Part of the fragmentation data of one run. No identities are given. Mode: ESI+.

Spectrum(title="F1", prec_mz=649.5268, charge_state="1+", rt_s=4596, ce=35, mass_to_charge=[184.0267,300.3667,320.8665,325.3073,376.3076,407.2254,415.1838,416.2512,426.9601,476.9331,521.6827,564.2483,572.8446,590.2348,591.9128,622.0005,630.8226,631.5803,640.1400], intensity=[100,9,4,3,7,5,3,10,3,7,4,7,8,3,15,2,10,73,3])

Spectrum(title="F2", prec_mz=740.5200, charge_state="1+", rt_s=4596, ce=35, mass_to_charge=[595.2910,601.4285], intensity=[7,100])

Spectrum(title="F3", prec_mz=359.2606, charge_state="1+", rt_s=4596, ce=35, mass_to_charge=[175.0861,228.0604,229.1678,251.3007,253.2884,265.2258,297.1067,323.2801,341.3235,350.7433], intensity=[2,15,3,24,3,6,2,3,100,7])

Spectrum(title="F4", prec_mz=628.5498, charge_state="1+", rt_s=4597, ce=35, mass_to_charge=[183.8915,293.9070,306.0789,319.7417,326.6759,355.3484,412.3998,418.4481,475.2071,476.4985,477.4323,500.3896,508.4263,520.9789,523.3992,524.5834,542.3865,549.6704,571.0707,576.7307,594.5267,605.5084,611.1318,612.4406], intensity=[8,3,6,16,5,100,11,11,23,27,23,13,12,11,55,98,4,10,12,4,4,10,18,15])

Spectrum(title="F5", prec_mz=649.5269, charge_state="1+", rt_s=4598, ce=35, mass_to_charge=[184.0369,235.2191,304.6931,309.2496,403.1841,456.0889,500.1385,508.6823,544.0200,551.3091,562.8222,566.9451,576.4598,587.7960,604.3808,605.6313,613.4109,630.9208,631.6996], intensity=[100,4,5,3,4,11,3,6,4,5,4,10,7,4,3,3,5,12,45])

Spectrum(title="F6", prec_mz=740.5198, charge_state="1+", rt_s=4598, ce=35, mass_to_charge=[599.6509,600.6265,601.5606], intensity=[8,16,100])

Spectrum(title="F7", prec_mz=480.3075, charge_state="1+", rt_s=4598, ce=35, mass_to_charge=[163.0830,215.8696,287.3304,299.2786,345.2906,349.3821,355.0967,366.0616,378.4556,413.9026,419.1229,451.4344,462.2099], intensity=[3,13,3,49,13,6,3,25,8,11,17,4,100])

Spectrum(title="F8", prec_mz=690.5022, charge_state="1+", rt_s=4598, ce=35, mass_to_charge=[330.8012,352.0762,409.3987,538.2985,548.7923,549.4528,568.5563,572.7493,578.7851,613.6495,626.0541,672.3532,673.3751,675.4196,682.5453], intensity=[3,4,3,2,8,100,2,4,3,2,4,11,3,2,6])

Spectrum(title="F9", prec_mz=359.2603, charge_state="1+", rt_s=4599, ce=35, mass_to_charge=[149.1367,175.2017,224.7925,251.2867,265.1937,312.9446,324.2787,331.3041,341.3027], intensity=[4,8,27,12,6,5,6,8,100])

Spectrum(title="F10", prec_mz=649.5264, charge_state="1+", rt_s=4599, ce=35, mass_to_charge=[184.0950,302.9692,328.0498,339.3365,347.2927,365.2596,448.9673,456.2858,464.5247,466.2964,532.6707,549.4631,555.5112,572.4569,603.2667,605.5388,606.3238,631.5704,639.9319], intensity=[100,12,2,3,13,6,7,9,6,2,5,3,4,5,4,4,4,64,6])

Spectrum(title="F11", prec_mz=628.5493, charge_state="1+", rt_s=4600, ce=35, mass_to_charge=[327.3307,355.3817,381.3764,383.4508,475.4305,523.4962,524.4744,552.0641,585.3355,610.5903,619.1628], intensity=[9,71,4,34,8,100,5,2,2,2,3])

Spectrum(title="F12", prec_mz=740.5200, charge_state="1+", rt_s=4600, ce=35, mass_to_charge=[595.3550,599.5476,601.4907,675.0060,698.7115], intensity=[3,6,100,3,2])

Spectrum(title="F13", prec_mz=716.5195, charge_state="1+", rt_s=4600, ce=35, mass_to_charge=[573.6072,574.5815,575.5724,673.8860], intensity=[2,15,100,2])

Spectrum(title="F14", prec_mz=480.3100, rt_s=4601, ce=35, mass_to_charge=[299.3269,339.3325,462.2637], intensity=[3,100,7])

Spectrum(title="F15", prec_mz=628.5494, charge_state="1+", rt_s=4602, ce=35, mass_to_charge=[355.2929,383.4093,411.4459,426.9389,439.1104,440.1395,523.5259,537.7597,562.7151,575.3200,588.7244,609.9376,611.4328,616.3842], intensity=[68,48,6,3,3,5,100,2,3,4,3,8,2,4])

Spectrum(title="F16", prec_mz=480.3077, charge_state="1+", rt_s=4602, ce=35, mass_to_charge=[299.3239,339.3239,462.3235], intensity=[4,100,8])

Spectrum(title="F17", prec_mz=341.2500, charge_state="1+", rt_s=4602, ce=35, mass_to_charge=[247.2629,259.0509,299.0520,305.3361,323.2762], intensity=[6,2,2,3,100])

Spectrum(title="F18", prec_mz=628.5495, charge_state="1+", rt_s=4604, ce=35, mass_to_charge=[327.3065,355.3332,368.3943,383.2915,392.1813,523.4649,578.9933,597.1742,611.4233], intensity=[5,82,3,55,4,100,3,2,10])

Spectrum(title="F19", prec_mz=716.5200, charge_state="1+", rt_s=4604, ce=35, mass_to_charge=[573.6804,574.8130,575.6682,659.5241,698.3434,699.3461], intensity=[3,30,100,2,4,7])

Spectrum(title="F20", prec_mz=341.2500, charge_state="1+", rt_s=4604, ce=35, mass_to_charge=[135.0875,188.9274,247.2818,299.2784,305.2748,323.3250], intensity=[3,2,3,2,3,100])

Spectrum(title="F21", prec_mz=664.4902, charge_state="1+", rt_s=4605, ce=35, mass_to_charge=[442.8271,448.3662,463.4708,465.4853,484.4191,523.5611,542.3920,646.0065,646.9547], intensity=[2,2,3,4,2,100,2,9,3])

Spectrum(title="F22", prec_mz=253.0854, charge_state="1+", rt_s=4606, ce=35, mass_to_charge=[106.8967,122.9653,126.9639,129.1015,132.9510,151.0495,152.0011,167.0581,178.2032,185.1575,190.2186,193.1434,196.9893,199.1012,207.1091,210.0200,217.0291,225.0775,228.8386,232.2717,238.2178,253.0831], intensity=[5,2,2,6,4,100,8,2,4,6,2,5,8,4,5,3,19,17,2,3,20,51])

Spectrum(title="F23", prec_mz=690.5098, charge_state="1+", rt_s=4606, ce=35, mass_to_charge=[549.5552,634.4229], intensity=[100,4])

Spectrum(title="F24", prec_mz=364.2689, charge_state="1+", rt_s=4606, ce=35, mass_to_charge=[124.9487,152.9336,156.8632,169.1974,175.0898,190.9805,193.1169,237.7993,250.2002,251.2572,276.9771,294.2242,320.1356,328.1714,328.9600,333.2168,345.3489,346.1129,347.2226], intensity=[3,20,3,14,17,5,8,6,15,6,8,4,4,5,3,3,5,100,33])

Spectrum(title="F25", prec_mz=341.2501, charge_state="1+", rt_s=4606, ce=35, mass_to_charge=[267.0369,305.0944,323.3376,341.2540], intensity=[2,3,100,3])

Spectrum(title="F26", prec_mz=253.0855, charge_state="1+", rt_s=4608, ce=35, mass_to_charge=[80.9938,107.1211,128.9958,134.9569,151.0203,152.1447,161.1021,167.1868,174.9774,188.9813,191.1013,195.1495,196.1558,197.1818,208.8467,211.0955,212.1325,217.1219,220.9258,225.0410,235.2301,238.0228,251.1056], intensity=[4,5,9,2,100,5,5,9,4,3,3,8,7,5,3,26,5,27,4,27,81,53,2])

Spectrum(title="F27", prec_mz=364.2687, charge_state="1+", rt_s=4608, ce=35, mass_to_charge=[106.9279,109.0739,125.0175,135.0527,140.9987,195.0218,202.1942,203.1558,208.8358,215.9010,223.0969,235.0245,252.2726,259.3169,277.3457,278.0842,293.2195,295.3474,305.2827,307.9052,311.2397,318.2971,323.0593,328.1204,328.8801,346.3319,347.1802,358.3702], intensity=[5,14,12,11,11,4,9,14,9,6,20,5,17,10,13,9,4,9,6,26,4,10,7,4,12,100,26,6])

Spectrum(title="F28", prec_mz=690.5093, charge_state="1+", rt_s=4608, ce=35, mass_to_charge=[549.5197,672.8229], intensity=[100,3])

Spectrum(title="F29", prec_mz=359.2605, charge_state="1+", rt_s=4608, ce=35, mass_to_charge=[228.2079,247.2218,251.2317,265.3329,340.2518,341.2419,349.7264], intensity=[6,7,25,9,3,100,4])

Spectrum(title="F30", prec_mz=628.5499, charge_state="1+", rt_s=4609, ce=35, mass_to_charge=[321.0771,328.2484,335.3018,356.3992,369.3686,384.3864,398.0707,468.6947,476.4000,482.6893,494.2941,521.9949,523.6964,524.6630,571.3335,585.0060,591.2591,598.4295,603.6955,612.0063,621.4778], intensity=[4,10,4,95,4,47,12,3,12,9,7,2,44,100,4,13,4,5,5,10,11])

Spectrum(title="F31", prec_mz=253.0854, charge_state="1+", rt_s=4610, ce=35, mass_to_charge=[110.9569,121.1570,125.0479,127.0022,128.9837,146.1272,151.0823,152.1478,153.0045,175.1275,177.0585,179.1380,180.0840,183.0644,195.0477,197.0578,198.1079,211.1094,217.0613,225.1235,235.1705,238.2701,238.9787], intensity=[5,3,5,4,10,3,100,5,3,3,2,11,2,3,2,3,2,7,12,18,45,20,3])

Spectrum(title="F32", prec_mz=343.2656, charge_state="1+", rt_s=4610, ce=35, mass_to_charge=[269.2631,325.2583], intensity=[5,100])

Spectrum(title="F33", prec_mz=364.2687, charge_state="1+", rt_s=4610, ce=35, mass_to_charge=[109.0399,123.0051,127.1114,135.0159,137.1638,139.0461,145.1437,147.0440,153.0584,161.1982,167.0256,176.9767,183.1915,193.0241,197.1940,234.2524,266.3300,300.1572,313.8657,315.2686,321.1655,322.9086,327.3396,328.1234,329.1458,331.4071,346.1803,347.0158], intensity=[23,4,11,6,10,10,13,7,10,9,5,10,18,6,10,12,19,6,7,20,7,10,5,18,9,5,100,34])

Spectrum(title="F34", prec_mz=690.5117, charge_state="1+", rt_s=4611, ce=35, mass_to_charge=[391.2805,541.1917,543.3510,549.5023,616.9145,627.4464,659.0103,673.3990], intensity=[2,4,4,100,3,3,2,2])

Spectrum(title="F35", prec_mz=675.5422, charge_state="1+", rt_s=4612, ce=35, mass_to_charge=[235.2561,336.1782,347.3369,384.2361,447.0389,453.2444,473.4304,475.1697,514.1405,520.3882,522.5967,543.4003,559.4012,587.7481,598.4973,614.7759,615.6835,628.7622,646.7705,650.6685,652.1164,657.0143,657.7043,658.3664,659.2807], intensity=[19,10,8,4,18,8,5,7,7,35,5,19,14,21,28,75,7,31,15,23,8,65,100,8,29])

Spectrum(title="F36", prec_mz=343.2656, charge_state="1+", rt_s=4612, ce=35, mass_to_charge=[307.4022,325.2408], intensity=[4,100])

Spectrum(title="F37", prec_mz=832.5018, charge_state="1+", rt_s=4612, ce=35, mass_to_charge=[269.1916,309.0734,323.0773,351.3073,352.8875,356.9857,401.0942,524.7652,573.1871,577.3358,579.5737,655.5414,659.7331,665.4131,677.2482,711.4001,750.2340,755.2596,772.2457,787.9468,795.8725,813.5059,815.2926], intensity=[3,7,3,3,4,3,4,5,2,3,3,4,4,4,3,3,3,2,4,3,3,5,100])

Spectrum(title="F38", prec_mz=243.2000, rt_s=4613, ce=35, mass_to_charge=[129.1209,169.0327,189.0930,207.1134,225.1033], intensity=[2,2,10,98,100])

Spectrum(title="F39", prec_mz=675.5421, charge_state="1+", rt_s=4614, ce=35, mass_to_charge=[238.1964,380.4358,438.2297,446.3718,505.3747,513.4023,580.6602,581.3201,590.5595,594.2785,615.7195,631.6929,644.9614,657.5749,658.5319,660.0186,665.6203], intensity=[15,7,31,45,13,22,26,14,61,19,22,10,15,100,28,38,27])

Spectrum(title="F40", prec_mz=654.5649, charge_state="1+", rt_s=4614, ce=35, mass_to_charge=[211.1086,355.3521,381.4224,383.3405,409.3754,461.2869,515.3610,521.4927,549.5625,566.8537,586.6943,635.8758,637.1883,642.2709], intensity=[6,100,9,15,61,2,3,3,69,6,2,3,31,6])

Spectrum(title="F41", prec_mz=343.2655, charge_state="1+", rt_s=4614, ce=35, mass_to_charge=[307.2892,325.3267], intensity=[3,100])

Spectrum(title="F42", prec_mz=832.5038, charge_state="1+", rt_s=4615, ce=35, mass_to_charge=[269.3192,297.3683,313.2861,353.0580,401.3004,436.4120,441.4923,487.7356,491.1505,551.3575,711.0320,711.6816,727.0916,766.7525,814.0709,815.2460], intensity=[3,3,3,5,3,2,3,3,2,4,9,2,2,8,4,100])

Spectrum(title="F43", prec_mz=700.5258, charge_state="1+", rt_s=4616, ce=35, mass_to_charge=[337.2068,364.3869,682.3931,683.4910], intensity=[20,100,7,5])

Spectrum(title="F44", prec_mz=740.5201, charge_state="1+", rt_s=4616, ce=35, mass_to_charge=[599.7267,600.6472], intensity=[24,100])

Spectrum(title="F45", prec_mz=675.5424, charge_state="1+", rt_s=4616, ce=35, mass_to_charge=[260.0960,311.0786,315.0223,336.3096,353.0821,359.0384,385.2242,387.0172,409.9451,443.7347,444.4194,467.3944,514.4199,518.6275,528.5888,540.8733,568.0693,589.2252,590.2086,611.0213,613.1443,615.2117,620.4577,641.4373,643.6309,646.2834,657.4624,658.6624], intensity=[9,6,4,21,15,10,16,31,23,20,38,11,25,22,16,19,14,22,31,6,28,22,12,31,24,49,100,9])

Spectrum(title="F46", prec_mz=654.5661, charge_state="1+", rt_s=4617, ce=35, mass_to_charge=[211.0349,249.1069,337.3105,355.3583,381.2971,383.3856,409.4850,419.4807,439.6718,469.7115,482.5033,521.5061,527.4061,549.5062,557.9200,567.1551,618.3070,636.6003,637.6043], intensity=[3,4,5,100,26,13,69,4,3,3,3,3,4,74,4,2,2,5,32])

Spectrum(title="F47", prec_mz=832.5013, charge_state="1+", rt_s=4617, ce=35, mass_to_charge=[279.3479,313.1184,387.3652,396.8949,401.0445,444.9628,475.7794,485.1041,489.3777,507.5944,529.4669,535.3681,579.5996,586.1735,599.6710,612.0661,657.3150,711.3673,713.1992,771.0248,786.3108,796.8387,797.6398,814.5304,815.2905], intensity=[5,13,6,3,10,5,6,6,15,3,8,8,6,6,5,8,4,9,7,8,17,18,6,18,100])

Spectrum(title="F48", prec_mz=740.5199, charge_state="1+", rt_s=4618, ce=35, mass_to_charge=[599.5445], intensity=[100])

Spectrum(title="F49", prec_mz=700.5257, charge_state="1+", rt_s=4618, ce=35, mass_to_charge=[337.3658,362.2249,364.2820,682.5687,683.3987], intensity=[23,2,100,9,5])

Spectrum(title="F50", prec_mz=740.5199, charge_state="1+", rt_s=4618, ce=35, mass_to_charge=[599.5885,600.5806], intensity=[14,100])

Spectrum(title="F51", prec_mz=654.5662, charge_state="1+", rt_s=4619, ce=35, mass_to_charge=[194.9948,253.1745,355.3110,369.6667,381.2948,383.4335,409.4559,431.2764,501.1446,521.5461,549.4427,601.5707,630.9388,632.8536,636.4565,637.4697], intensity=[2,4,92,3,23,26,60,4,3,3,100,2,4,4,9,8])

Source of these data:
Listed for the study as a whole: food metagenome, blank sample
Mass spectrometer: LTQ-FT (Thermo Fisher Scientific)
This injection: food: Cheeses (processed); organism: food metagenome
Study: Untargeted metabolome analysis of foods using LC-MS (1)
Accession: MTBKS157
